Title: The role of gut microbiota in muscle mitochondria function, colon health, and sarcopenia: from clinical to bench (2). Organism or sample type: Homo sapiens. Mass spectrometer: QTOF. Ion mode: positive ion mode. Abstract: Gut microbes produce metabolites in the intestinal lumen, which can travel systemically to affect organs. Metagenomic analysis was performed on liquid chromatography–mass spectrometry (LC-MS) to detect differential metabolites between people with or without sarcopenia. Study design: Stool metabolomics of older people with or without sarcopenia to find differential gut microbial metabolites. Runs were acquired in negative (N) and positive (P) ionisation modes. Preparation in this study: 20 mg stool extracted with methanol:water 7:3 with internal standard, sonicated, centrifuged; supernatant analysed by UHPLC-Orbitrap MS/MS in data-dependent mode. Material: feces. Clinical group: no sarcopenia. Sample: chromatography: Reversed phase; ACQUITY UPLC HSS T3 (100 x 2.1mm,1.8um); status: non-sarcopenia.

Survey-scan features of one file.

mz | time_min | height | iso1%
483.408 | 10.68 | 1.3e3 | -
531.386 | 10.68 | 1.2e3 | 30
602.431 | 10.71 | 7.0e2 | -
660.292 | 10.72 | 7.7e2 | 47
439.382 | 10.73 | 1.1e3 | -
283.174 | 10.73 | 4.7e2 | -
488.363 | 10.73 | 6.6e2 | -
89.060 | 10.73 | 4.1e2 | -
380.316 | 10.74 | 6.1e2 | -
584.421 | 10.74 | 2.4e2 | -
195.123 | 10.76 | 5.6e2 | -
239.149 | 10.76 | 5.2e2 | -
367.284 | 10.78 | 7.3e2 | -
377.326 | 10.78 | 5.5e2 | -
620.301 | 10.78 | 3.1e2 | -
459.345 | 10.78 | 2.9e2 | -
355.282 | 10.78 | 8.3e2 | -
350.326 | 10.78 | 7.7e2 | -
151.096 | 10.80 | 5.7e2 | -
207.159 | 10.80 | 2.9e2 | -
158.963 | 10.80 | 2.7e2 | -
382.332 | 10.83 | 5.4e2 | -
550.256 | 10.84 | 5.3e2 | -
311.259 | 10.87 | 4.1e2 | -
435.289 | 10.88 | 1.0e3 | -
181.123 | 10.88 | 7.7e2 | -
615.403 | 10.89 | 5.1e2 | -
617.417 | 10.89 | 3.6e2 | -
163.133 | 10.89 | 2.7e2 | -
619.432 | 10.90 | 3.4e2 | -
548.300 | 10.93 | 8.5e2 | -
311.258 | 10.94 | 3.1e2 | -
491.384 | 10.95 | 3.6e2 | -
428.316 | 10.96 | 6.3e2 | -
158.964 | 10.96 | 3.2e2 | -
637.305 | 10.98 | 1.0e3 | -
279.232 | 10.98 | 3.2e2 | -
295.227 | 10.98 | 3.2e2 | -
659.286 | 10.99 | 8.6e2 | -
429.334 | 10.99 | 6.9e2 | -
